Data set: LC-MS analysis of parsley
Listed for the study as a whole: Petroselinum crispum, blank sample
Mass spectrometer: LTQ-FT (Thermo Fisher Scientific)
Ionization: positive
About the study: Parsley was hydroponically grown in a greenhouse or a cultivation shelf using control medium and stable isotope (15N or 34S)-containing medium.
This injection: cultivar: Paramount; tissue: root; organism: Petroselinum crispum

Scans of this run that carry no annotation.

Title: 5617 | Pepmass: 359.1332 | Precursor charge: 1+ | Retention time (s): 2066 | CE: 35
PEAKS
* 151.0303 8
* 153.1822 3
* 169.0340 13
* 270.0554 5
* 295.0320 5
* 313.1032 100
* 323.2793 3
* 334.3241 2
* 335.8693 3
* 341.3154 34

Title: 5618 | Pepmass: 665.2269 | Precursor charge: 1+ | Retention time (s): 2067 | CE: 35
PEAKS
* 435.5168 44
* 481.0919 69
* 486.5406 34
* 504.1674 57
* 517.7910 65
* 595.2280 35
* 633.4241 91
* 647.4495 96
* 648.2924 100
* 656.5297 41

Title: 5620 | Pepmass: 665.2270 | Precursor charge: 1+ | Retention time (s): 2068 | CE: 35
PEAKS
* 399.3768 24
* 474.5117 31
* 503.3318 46
* 524.2377 39
* 527.3609 31
* 544.5313 22
* 609.6898 22
* 646.7017 58
* 647.3947 100
* 650.9241 34

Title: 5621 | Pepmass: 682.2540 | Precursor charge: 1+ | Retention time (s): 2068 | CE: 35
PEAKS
* 324.9287 38
* 381.3464 46
* 475.7855 44
* 551.4475 79
* 591.3812 49
* 613.6795 100
* 637.4111 41
* 645.4853 65
* 663.4575 45
* 664.8760 72

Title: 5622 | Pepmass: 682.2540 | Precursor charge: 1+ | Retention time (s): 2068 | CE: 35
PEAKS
* 435.1997 69
* 506.9836 38
* 601.8414 42
* 618.0339 69
* 638.4056 55
* 639.2488 100
* 649.8311 54
* 651.0824 38
* 664.3870 60
* 665.4638 87

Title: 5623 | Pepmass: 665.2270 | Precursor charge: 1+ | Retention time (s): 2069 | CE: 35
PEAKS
* 355.4021 24
* 485.3810 33
* 503.5316 40
* 527.4242 43
* 535.5422 40
* 591.6351 32
* 597.4344 24
* 630.0706 25
* 647.4879 100
* 648.2642 36

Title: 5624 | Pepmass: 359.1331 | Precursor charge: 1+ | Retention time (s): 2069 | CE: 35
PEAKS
* 106.0347 8
* 169.1375 7
* 252.1810 13
* 269.3287 8
* 270.1533 31
* 271.1201 10
* 313.2130 100
* 323.2650 20
* 341.3998 96
* 350.2802 10

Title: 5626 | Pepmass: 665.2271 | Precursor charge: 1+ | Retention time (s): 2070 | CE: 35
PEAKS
* 369.3495 18
* 485.5822 26
* 503.4897 27
* 513.3646 33
* 533.2034 19
* 535.5218 22
* 549.4295 22
* 618.4280 16
* 628.4344 19
* 647.2573 100

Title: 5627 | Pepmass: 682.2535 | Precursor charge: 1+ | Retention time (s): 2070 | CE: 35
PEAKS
* 475.2798 76
* 501.2535 51
* 619.0942 55
* 620.6003 62
* 633.2073 44
* 637.5021 45
* 638.3450 77
* 663.4183 65
* 664.6610 100
* 670.5457 38

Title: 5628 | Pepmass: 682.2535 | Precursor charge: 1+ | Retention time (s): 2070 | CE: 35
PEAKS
* 477.2249 36
* 502.5518 39
* 521.4232 49
* 553.1977 36
* 566.4091 41
* 629.7395 47
* 638.9741 43
* 664.3428 82
* 665.3995 100
* 673.7620 64

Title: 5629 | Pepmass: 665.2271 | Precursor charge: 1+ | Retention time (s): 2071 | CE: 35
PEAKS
* 492.5025 28
* 503.2843 41
* 533.3763 30
* 535.5654 28
* 578.3422 27
* 586.4311 42
* 647.4507 100
* 648.0935 83
* 648.7172 31
* 653.8611 43

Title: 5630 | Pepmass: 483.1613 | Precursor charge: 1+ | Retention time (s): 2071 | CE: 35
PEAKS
* 151.0748 6
* 152.9561 9
* 170.9774 19
* 295.1711 3
* 315.2576 3
* 333.2963 3
* 335.1985 6
* 447.2161 8
* 465.2243 100

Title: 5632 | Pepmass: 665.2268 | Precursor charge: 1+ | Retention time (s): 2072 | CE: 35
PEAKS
* 485.3166 14
* 503.3300 19
* 513.5129 14
* 533.4736 17
* 575.3980 20
* 612.2051 40
* 629.3820 21
* 647.2675 100
* 655.3022 19
* 656.0397 15

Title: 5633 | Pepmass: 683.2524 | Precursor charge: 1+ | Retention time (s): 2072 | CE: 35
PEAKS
* 485.1891 30
* 520.7726 49
* 540.9561 49
* 553.2739 44
* 583.9426 38
* 633.6163 34
* 640.4203 48
* 647.2100 68
* 664.5959 100
* 665.4952 80

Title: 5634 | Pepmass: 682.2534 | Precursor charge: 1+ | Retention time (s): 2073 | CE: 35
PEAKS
* 420.3569 23
* 451.1978 46
* 487.7008 27
* 519.1390 25
* 551.5099 31
* 632.0628 27
* 637.4461 68
* 638.4654 51
* 655.2861 71
* 664.2896 100

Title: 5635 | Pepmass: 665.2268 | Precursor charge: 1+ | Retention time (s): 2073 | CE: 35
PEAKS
* 486.4695 30
* 503.3331 55
* 533.3532 85
* 577.8165 45
* 584.4151 39
* 596.7181 49
* 609.2842 52
* 612.1321 31
* 640.0881 57
* 647.4013 100

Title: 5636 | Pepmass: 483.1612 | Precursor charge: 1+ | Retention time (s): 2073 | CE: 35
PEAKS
* 151.0925 5
* 153.0596 9
* 171.1297 17
* 295.0884 3
* 315.2524 3
* 321.2167 3
* 333.2557 3
* 335.1683 6
* 447.2808 9
* 465.2408 100

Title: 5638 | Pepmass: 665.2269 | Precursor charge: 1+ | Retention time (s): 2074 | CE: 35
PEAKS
* 503.2697 23
* 527.3178 21
* 533.3514 24
* 545.4578 19
* 577.3420 19
* 611.7284 17
* 644.9117 34
* 647.4095 100
* 650.4861 17
* 656.1182 33

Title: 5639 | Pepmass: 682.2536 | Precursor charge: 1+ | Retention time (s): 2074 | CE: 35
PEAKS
* 311.1720 51
* 501.7806 82
* 519.2112 67
* 551.3870 100
* 591.8254 71
* 609.5571 50
* 637.4781 56
* 638.5903 75
* 663.4053 59
* 664.3687 88

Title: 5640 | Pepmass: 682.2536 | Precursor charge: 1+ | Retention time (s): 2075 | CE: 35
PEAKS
* 324.9105 43
* 371.2269 33
* 486.9504 31
* 535.4059 29
* 545.6688 33
* 553.2619 32
* 651.9886 33
* 656.4375 28
* 664.3742 100
* 665.3264 96

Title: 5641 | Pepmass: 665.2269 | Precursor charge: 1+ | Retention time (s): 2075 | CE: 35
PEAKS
* 323.0807 25
* 427.3016 28
* 439.6879 32
* 483.1709 24
* 585.3417 60
* 628.7318 100
* 644.6166 34
* 647.4731 76
* 648.3686 46
* 656.8613 31

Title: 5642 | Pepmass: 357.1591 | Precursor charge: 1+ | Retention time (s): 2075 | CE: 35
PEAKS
* 219.1872 2
* 251.1314 28
* 268.2414 6
* 269.1346 100
* 339.3544 6

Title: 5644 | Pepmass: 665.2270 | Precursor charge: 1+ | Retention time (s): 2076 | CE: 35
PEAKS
* 333.3081 22
* 387.3266 22
* 533.2463 26
* 535.4861 35
* 597.9916 21
* 618.4050 25
* 629.5186 22
* 632.8318 28
* 647.4172 100
* 653.0155 16

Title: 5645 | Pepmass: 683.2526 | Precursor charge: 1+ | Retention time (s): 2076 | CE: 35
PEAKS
* 520.6276 18
* 527.3311 31
* 553.3419 18
* 566.1518 17
* 629.3311 28
* 638.8840 27
* 660.2202 29
* 664.3911 50
* 665.4820 100
* 671.9671 18

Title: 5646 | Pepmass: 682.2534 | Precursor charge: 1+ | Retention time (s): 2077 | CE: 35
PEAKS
* 501.6978 69
* 504.5433 57
* 519.2718 92
* 550.5815 49
* 551.2811 62
* 613.6226 77
* 635.7379 95
* 637.5237 100
* 663.1360 76
* 664.2011 53

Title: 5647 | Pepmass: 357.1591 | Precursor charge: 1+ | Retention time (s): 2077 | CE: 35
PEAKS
* 219.0735 3
* 251.1395 28
* 269.0662 100
* 339.2103 7

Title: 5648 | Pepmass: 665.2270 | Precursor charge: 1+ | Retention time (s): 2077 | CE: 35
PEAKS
* 373.0515 41
* 503.1923 56
* 533.2180 61
* 626.0218 72
* 632.2219 51
* 638.3661 50
* 640.2551 50
* 647.3149 78
* 648.3025 100
* 656.9360 63

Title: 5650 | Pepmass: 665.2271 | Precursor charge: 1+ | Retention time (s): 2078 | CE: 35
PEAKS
* 357.1322 27
* 460.4766 35
* 503.3336 56
* 535.1761 63
* 550.5842 48
* 639.6242 27
* 646.8311 51
* 647.4568 100
* 652.7650 31
* 654.1161 36

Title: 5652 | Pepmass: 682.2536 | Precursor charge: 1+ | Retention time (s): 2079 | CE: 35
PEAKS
* 388.1755 74
* 520.4230 55
* 552.3018 83
* 607.8193 50
* 619.5997 49
* 637.5828 100
* 646.2944 49
* 663.5121 82
* 664.2653 76
* 665.7216 83

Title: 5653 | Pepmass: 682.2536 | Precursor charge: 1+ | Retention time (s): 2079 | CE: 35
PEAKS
* 507.6746 15
* 530.9863 23
* 619.4322 18
* 638.4585 19
* 639.7974 19
* 644.3344 17
* 647.5485 20
* 654.6181 28
* 664.8474 100
* 665.7827 18

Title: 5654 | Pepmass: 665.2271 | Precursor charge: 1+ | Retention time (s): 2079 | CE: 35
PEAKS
* 417.3218 38
* 529.5957 43
* 535.3867 39
* 549.9612 32
* 585.1049 51
* 599.3239 92
* 629.2052 39
* 647.5699 95
* 648.2834 50
* 651.0964 100

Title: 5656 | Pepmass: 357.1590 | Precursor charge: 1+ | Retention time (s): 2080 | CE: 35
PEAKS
* 219.1257 2
* 251.1557 23
* 269.0991 100
* 338.6726 4
* 339.3219 4

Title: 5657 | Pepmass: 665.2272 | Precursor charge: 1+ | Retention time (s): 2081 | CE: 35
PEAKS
* 369.0027 21
* 503.2509 25
* 505.0794 19
* 527.4057 35
* 529.4580 78
* 538.3951 20
* 584.3505 26
* 619.3700 22
* 646.4113 29
* 647.3052 100

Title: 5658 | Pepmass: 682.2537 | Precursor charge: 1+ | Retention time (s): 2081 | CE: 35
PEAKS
* 520.3612 44
* 531.3439 38
* 575.5486 48
* 580.3102 37
* 600.9840 100
* 637.6201 70
* 638.5872 70
* 659.9782 52
* 663.4283 83
* 664.5218 36

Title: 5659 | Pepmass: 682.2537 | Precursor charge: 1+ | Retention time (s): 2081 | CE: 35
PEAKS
* 325.0316 31
* 486.1581 27
* 520.8983 40
* 531.4396 31
* 553.3168 40
* 622.6237 28
* 623.3919 25
* 647.7277 28
* 664.4015 39
* 665.3076 100

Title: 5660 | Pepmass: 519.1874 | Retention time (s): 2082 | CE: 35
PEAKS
* 295.2318 21
* 313.2233 18
* 321.1846 6
* 357.2904 8
* 389.2775 9
* 445.3533 51
* 457.4544 12
* 474.4025 7
* 475.3293 100
* 501.0714 7

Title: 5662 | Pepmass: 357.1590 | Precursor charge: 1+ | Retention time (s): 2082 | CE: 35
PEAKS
* 219.1671 3
* 251.1907 24
* 269.0809 100
* 338.3679 2
* 339.2145 6

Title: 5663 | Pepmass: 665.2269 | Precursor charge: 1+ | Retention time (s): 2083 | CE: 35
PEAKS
* 365.3111 18
* 399.0943 18
* 435.0754 29
* 531.3519 29
* 535.0979 19
* 577.0494 41
* 601.2194 22
* 633.4304 45
* 647.2477 100
* 656.1490 21

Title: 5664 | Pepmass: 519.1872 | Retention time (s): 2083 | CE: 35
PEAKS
* 277.2160 6
* 295.2464 16
* 313.2360 22
* 321.1431 7
* 357.1722 9
* 389.2069 9
* 445.2865 54
* 457.4170 13
* 475.2712 100
* 501.3116 4

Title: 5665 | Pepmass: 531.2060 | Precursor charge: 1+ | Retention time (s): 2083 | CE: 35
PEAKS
* 163.0656 24
* 237.0942 100
* 369.2446 24
* 383.2228 17
* 399.2131 55
* 451.3733 17
* 469.4891 89
* 477.0225 15
* 513.2969 77
* 521.4460 28

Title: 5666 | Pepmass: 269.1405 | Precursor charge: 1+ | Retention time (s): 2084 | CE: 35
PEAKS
* 251.1702 100

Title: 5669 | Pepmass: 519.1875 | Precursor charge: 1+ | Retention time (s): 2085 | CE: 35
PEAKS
* 277.2280 7
* 295.2695 17
* 313.2643 17
* 321.1689 10
* 357.2501 7
* 389.2881 8
* 445.3113 42
* 457.3429 12
* 475.2222 100
* 501.1049 7

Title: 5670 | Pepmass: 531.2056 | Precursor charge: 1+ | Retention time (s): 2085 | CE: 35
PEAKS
* 163.0638 30
* 237.1419 100
* 325.2301 16
* 351.1745 19
* 355.3880 24
* 369.2388 42
* 399.2011 33
* 451.3950 24
* 469.3906 92
* 513.3690 82

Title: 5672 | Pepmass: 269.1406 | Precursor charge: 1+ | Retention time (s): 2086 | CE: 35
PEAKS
* 131.1153 2
* 251.1817 100

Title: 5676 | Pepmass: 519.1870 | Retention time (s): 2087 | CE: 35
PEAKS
* 277.1835 6
* 295.1833 14
* 313.1747 20
* 321.2153 12
* 357.3541 7
* 389.2635 10
* 445.2696 49
* 457.3597 11
* 473.0987 6
* 475.2786 100

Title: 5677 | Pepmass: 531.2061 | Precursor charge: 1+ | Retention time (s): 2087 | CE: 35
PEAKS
* 237.0318 80
* 338.7571 14
* 369.1005 12
* 399.1833 28
* 451.3470 14
* 469.3007 46
* 485.0117 19
* 487.1920 19
* 513.3183 100
* 519.5170 23

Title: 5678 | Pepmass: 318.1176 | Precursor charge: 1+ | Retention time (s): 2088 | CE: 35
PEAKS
* 121.0641 6
* 139.0571 100
* 203.0660 4
* 274.1978 5
* 277.0828 7
* 287.3495 7
* 295.1996 7
* 300.0742 50
* 300.8794 53
* 308.1925 4

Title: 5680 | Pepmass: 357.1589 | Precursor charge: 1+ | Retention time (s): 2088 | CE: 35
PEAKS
* 219.2167 3
* 251.1599 32
* 269.1592 100
* 295.1807 2
* 339.2348 7

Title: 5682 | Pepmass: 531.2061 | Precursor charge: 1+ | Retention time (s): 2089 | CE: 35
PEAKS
* 159.0835 15
* 201.1337 14
* 237.0324 100
* 383.2369 14
* 399.1349 36
* 451.1512 16
* 469.4304 32
* 485.2814 15
* 513.2175 52
* 522.2241 29

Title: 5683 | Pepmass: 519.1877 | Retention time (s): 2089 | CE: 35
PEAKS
* 295.2762 18
* 313.2801 20
* 321.2286 14
* 357.2905 9
* 389.3403 8
* 445.2887 55
* 457.2953 15
* 473.0208 13
* 475.3225 100
* 501.1307 10

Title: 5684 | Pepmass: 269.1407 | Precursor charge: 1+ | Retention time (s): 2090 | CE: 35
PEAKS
* 131.0981 3
* 251.1509 100

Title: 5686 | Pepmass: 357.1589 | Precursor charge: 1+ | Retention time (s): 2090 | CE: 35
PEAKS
* 219.1707 2
* 251.1255 26
* 269.0678 100
* 339.2493 5

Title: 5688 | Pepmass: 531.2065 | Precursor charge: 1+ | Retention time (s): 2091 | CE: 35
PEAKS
* 163.0815 28
* 237.1707 100
* 277.3168 14
* 369.1167 23
* 383.3637 29
* 399.0728 22
* 401.2603 17
* 469.3923 30
* 484.8931 15
* 513.2747 62

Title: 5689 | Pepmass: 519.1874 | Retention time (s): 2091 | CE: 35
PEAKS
* 295.2622 21
* 313.2307 20
* 321.2430 8
* 357.1652 10
* 389.2418 12
* 445.3516 57
* 457.2723 16
* 473.1533 14
* 475.3677 100
* 501.2953 8

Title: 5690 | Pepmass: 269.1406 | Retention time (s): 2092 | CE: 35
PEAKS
* 131.0862 3
* 251.1766 100

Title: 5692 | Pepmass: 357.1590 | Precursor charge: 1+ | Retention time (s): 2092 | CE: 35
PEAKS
* 251.1378 25
* 269.0875 100
* 339.1739 5

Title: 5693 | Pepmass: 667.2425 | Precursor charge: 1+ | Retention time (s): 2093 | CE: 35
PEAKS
* 403.3718 28
* 419.2801 26
* 491.9682 32
* 504.4761 27
* 505.2691 27
* 517.4642 39
* 567.3276 69
* 637.9177 28
* 649.1932 100
* 651.9659 28

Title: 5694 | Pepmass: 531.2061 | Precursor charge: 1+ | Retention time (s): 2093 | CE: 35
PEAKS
* 163.1107 31
* 237.1080 100
* 324.3260 7
* 369.1122 37
* 399.1317 37
* 407.3300 6
* 441.7069 12
* 455.3199 11
* 469.4077 21
* 513.2465 47

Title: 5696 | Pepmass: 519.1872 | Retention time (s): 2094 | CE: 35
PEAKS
* 277.1901 6
* 295.1552 22
* 313.2754 23
* 357.2231 10
* 389.1888 7
* 445.3313 49
* 457.3900 18
* 473.2273 7
* 475.2940 100
* 501.2391 5

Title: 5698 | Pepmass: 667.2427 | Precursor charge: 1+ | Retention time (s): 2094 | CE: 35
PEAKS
* 505.4100 43
* 546.5356 29
* 566.4692 55
* 567.2335 47
* 612.8376 38
* 617.4924 32
* 631.1744 70
* 634.4933 52
* 638.1211 100
* 649.3026 60

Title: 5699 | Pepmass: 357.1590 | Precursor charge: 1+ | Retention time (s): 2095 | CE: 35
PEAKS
* 219.1669 2
* 251.1428 27
* 269.0397 100
* 339.3199 5

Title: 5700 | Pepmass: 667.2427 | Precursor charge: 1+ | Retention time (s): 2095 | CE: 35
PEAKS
* 440.8432 9
* 508.6807 10
* 517.1805 37
* 567.2473 100
* 568.0216 42
* 606.7145 10
* 634.4313 36
* 635.1049 36
* 650.4117 14
* 659.4432 8

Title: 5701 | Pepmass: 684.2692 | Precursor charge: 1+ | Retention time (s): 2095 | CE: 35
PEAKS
* 324.6982 7
* 343.0854 35
* 504.3081 12
* 505.0637 16
* 569.5802 5
* 622.8441 6
* 623.4680 6
* 658.1010 5
* 666.2885 24
* 666.9475 100

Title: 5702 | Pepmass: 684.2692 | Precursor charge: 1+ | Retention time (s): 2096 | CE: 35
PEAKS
* 288.7646 10
* 325.1401 21
* 343.0963 20
* 415.4945 10
* 504.6541 27
* 521.4570 10
* 603.4359 11
* 652.5995 14
* 665.5911 18
* 666.7510 100

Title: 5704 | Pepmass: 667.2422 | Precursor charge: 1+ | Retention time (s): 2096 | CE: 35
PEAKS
* 461.3336 22
* 491.6794 27
* 516.5945 23
* 566.6418 70
* 631.4204 23
* 634.3279 100
* 643.5095 22
* 649.2542 63
* 655.6390 22
* 657.3229 28

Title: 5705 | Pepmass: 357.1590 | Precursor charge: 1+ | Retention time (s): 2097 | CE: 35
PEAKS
* 219.2111 2
* 251.1620 28
* 269.1101 100
* 339.2909 6

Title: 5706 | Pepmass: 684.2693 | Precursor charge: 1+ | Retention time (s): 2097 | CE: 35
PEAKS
* 342.9114 20
* 504.5779 25
* 521.5125 11
* 565.3010 10
* 608.3759 14
* 624.3515 11
* 634.1242 14
* 647.6181 12
* 665.3918 35
* 666.5973 100

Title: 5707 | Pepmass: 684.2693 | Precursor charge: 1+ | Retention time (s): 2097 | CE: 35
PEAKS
* 325.1077 5
* 342.4063 7
* 343.0347 28
* 486.8130 6
* 504.2501 14
* 504.9580 10
* 523.3801 4
* 623.7833 7
* 666.8067 100
* 667.7879 7

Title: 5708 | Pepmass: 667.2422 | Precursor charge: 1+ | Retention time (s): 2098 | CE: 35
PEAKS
* 517.0892 26
* 517.9097 28
* 566.6612 42
* 567.3552 100
* 568.1982 29
* 622.8995 14
* 628.5692 14
* 634.8435 94
* 635.5043 24
* 649.7011 17

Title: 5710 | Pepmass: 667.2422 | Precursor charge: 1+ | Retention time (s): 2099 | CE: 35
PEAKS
* 342.7952 80
* 508.0405 60
* 516.6995 79
* 537.3024 62
* 566.7321 78
* 622.1400 76
* 628.6061 100
* 634.5734 72
* 648.2887 79
* 649.3594 93

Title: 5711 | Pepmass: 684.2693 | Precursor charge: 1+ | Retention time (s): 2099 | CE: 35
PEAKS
* 342.6926 60
* 504.7045 37
* 507.3093 16
* 521.3557 21
* 531.5656 17
* 565.4294 13
* 639.5562 15
* 665.4839 66
* 666.6837 100
* 674.6570 18

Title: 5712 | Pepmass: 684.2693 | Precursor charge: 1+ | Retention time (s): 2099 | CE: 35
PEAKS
* 284.3199 3
* 324.7953 6
* 342.7197 48
* 485.1458 2
* 486.9304 8
* 504.5634 22
* 505.2591 3
* 555.2665 3
* 622.9876 3
* 666.6530 100

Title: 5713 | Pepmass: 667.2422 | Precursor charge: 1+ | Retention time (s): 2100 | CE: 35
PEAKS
* 508.5859 9
* 517.4764 22
* 518.0834 7
* 519.2835 12
* 567.3619 100
* 609.6926 8
* 634.3724 39
* 635.2416 26
* 649.3623 12
* 650.4309 7

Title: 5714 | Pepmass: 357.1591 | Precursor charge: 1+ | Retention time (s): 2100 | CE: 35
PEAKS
* 219.1692 2
* 251.1911 29
* 269.1675 100
* 339.3535 5

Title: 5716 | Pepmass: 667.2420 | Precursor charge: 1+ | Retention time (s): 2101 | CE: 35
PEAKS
* 403.4971 70
* 445.0095 48
* 489.9073 49
* 491.3704 67
* 566.8477 88
* 591.4800 56
* 626.5364 46
* 633.5880 79
* 634.4953 75
* 649.4778 100

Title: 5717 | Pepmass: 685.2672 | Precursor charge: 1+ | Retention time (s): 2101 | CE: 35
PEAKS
* 284.2465 7
* 325.0630 6
* 342.3780 8
* 343.0138 39
* 487.0214 10
* 503.6862 4
* 504.5585 14
* 505.2346 4
* 666.1788 17
* 666.8882 100

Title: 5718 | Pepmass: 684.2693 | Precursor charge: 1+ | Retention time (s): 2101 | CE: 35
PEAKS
* 343.0206 100
* 494.6693 18
* 504.1171 28
* 547.1305 25
* 617.5347 27
* 623.3206 24
* 635.3276 40
* 665.4922 50
* 666.3351 28
* 666.9367 94

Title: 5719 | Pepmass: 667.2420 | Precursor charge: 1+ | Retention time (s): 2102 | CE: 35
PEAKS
* 517.2971 30
* 566.6486 30
* 567.5650 100
* 569.3663 10
* 625.5977 10
* 628.7902 25
* 629.8826 14
* 634.7086 43
* 649.4971 14
* 650.5574 13

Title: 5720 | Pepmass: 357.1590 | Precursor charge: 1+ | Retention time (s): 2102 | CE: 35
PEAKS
* 219.1850 2
* 251.1752 23
* 269.0754 100
* 339.2570 6

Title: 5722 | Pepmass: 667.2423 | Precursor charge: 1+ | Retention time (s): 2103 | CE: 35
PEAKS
* 491.3792 49
* 499.0437 56
* 499.9506 50
* 508.5710 54
* 517.1158 66
* 519.2794 68
* 551.2958 48
* 566.8990 73
* 631.4877 54
* 649.4680 100

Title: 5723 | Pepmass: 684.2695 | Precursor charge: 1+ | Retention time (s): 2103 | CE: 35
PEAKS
* 251.0823 19
* 342.9630 42
* 391.2448 20
* 450.2876 18
* 503.1384 26
* 504.8000 32
* 553.1531 20
* 653.9514 19
* 666.9218 100
* 674.5713 23

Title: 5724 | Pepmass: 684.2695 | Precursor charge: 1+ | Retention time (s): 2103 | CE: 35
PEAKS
* 284.2844 8
* 325.1312 11
* 342.8465 67
* 487.0461 8
* 504.5918 29
* 505.2526 9
* 617.7327 6
* 623.2389 5
* 666.3348 68
* 667.0668 100

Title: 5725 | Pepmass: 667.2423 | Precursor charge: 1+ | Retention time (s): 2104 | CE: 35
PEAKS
* 517.2971 100
* 519.6983 26
* 538.2136 21
* 567.3796 37
* 568.0250 51
* 603.2308 24
* 628.8503 27
* 635.1215 62
* 649.4584 70
* 650.3952 26

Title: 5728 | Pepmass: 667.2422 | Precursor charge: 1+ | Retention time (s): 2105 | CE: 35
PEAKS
* 403.2222 29
* 489.0323 35
* 504.7881 38
* 525.5587 26
* 533.5790 28
* 535.4985 27
* 586.9532 33
* 589.5671 43
* 649.1174 100
* 649.7536 35

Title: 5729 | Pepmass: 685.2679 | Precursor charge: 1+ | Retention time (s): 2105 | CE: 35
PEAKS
* 325.1101 7
* 342.3427 16
* 342.9649 76
* 503.9859 11
* 504.7409 31
* 522.7287 5
* 623.2325 11
* 660.3356 6
* 666.3561 55
* 666.9982 100

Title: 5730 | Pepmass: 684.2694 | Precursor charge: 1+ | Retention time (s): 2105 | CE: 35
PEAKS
* 342.6832 40
* 487.0142 25
* 504.6686 41
* 507.4927 17
* 605.4843 12
* 619.0427 12
* 623.1683 18
* 643.6135 18
* 665.6550 54
* 666.9028 100

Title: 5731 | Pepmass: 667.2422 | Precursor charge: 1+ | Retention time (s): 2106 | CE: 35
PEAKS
* 403.2197 17
* 517.6078 41
* 567.3974 100
* 570.5494 24
* 573.1248 32
* 575.0811 17
* 613.5513 41
* 623.7079 19
* 649.4471 42
* 650.6383 24

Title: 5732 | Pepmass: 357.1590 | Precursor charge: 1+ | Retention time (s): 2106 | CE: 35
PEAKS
* 251.1983 27
* 269.1025 100
* 339.2667 6

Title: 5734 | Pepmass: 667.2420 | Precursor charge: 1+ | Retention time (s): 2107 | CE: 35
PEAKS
* 461.2721 35
* 491.8387 48
* 494.1033 44
* 515.5228 42
* 516.9971 42
* 586.2251 35
* 590.7791 100
* 591.6917 34
* 648.5692 32
* 649.4946 80

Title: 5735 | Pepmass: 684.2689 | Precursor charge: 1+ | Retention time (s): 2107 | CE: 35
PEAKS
* 342.8762 53
* 429.1434 19
* 504.5361 30
* 521.5087 15
* 593.5656 18
* 659.9986 13
* 664.3791 20
* 665.5516 15
* 666.7216 100
* 673.0156 26

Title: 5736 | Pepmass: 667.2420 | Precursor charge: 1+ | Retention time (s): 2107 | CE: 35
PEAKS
* 299.1776 55
* 403.7151 60
* 495.2706 48
* 496.2620 28
* 519.1773 62
* 551.4114 24
* 567.7710 100
* 622.7877 61
* 627.0656 48
* 644.9703 25

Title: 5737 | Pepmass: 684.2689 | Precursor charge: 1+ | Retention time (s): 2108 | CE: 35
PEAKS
* 324.7747 5
* 342.1647 8
* 342.9551 62
* 344.7394 5
* 486.6949 5
* 503.8808 8
* 504.9178 23
* 508.1419 4
* 666.2897 33
* 666.9319 100

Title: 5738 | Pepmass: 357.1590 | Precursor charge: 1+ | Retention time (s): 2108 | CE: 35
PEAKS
* 219.2300 2
* 251.1156 26
* 269.0636 100
* 339.3354 6

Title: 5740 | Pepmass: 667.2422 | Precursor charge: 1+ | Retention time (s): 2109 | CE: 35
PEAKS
* 325.0141 25
* 342.7802 25
* 491.6984 35
* 586.0375 21
* 590.1647 24
* 591.5798 41
* 599.1157 21
* 625.3370 29
* 631.3906 21
* 649.3309 100

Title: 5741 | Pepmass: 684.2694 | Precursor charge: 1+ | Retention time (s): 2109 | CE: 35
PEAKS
* 311.2100 10
* 342.7048 61
* 477.1315 9
* 504.7066 22
* 585.2226 13
* 588.6371 8
* 640.0969 15
* 665.6111 48
* 666.3342 46
* 667.0563 100

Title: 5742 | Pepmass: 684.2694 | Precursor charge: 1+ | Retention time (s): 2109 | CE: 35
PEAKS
* 325.1899 8
* 342.4202 16
* 343.1164 29
* 388.4670 4
* 503.9305 6
* 504.8340 18
* 523.1190 3
* 623.5261 10
* 666.7432 100
* 667.8994 6

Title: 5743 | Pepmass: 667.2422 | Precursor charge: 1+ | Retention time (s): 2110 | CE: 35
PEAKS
* 339.1299 43
* 419.4358 44
* 441.3544 54
* 487.2722 40
* 491.4383 90
* 505.1927 100
* 538.4399 44
* 591.3935 42
* 624.0991 42
* 650.3828 64

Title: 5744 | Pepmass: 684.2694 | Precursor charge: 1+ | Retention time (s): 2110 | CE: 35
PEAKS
* 342.7533 40
* 343.6830 23
* 505.7223 18
* 543.2759 15
* 605.2132 12
* 623.6674 14
* 657.3524 13
* 666.4932 32
* 667.2250 100
* 668.2256 25

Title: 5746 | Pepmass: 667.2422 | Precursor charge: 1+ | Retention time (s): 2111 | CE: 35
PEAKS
* 443.4216 47
* 504.7975 53
* 537.3777 51
* 577.3305 61
* 600.6452 44
* 634.4482 44
* 645.4457 45
* 648.4061 94
* 649.4600 100
* 658.5215 39

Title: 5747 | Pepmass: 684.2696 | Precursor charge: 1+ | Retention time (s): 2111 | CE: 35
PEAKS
* 342.8978 85
* 418.2330 18
* 504.6984 36
* 534.8351 27
* 629.7944 40
* 665.4846 22
* 666.4127 40
* 667.0286 100
* 671.3334 38
* 673.0131 19
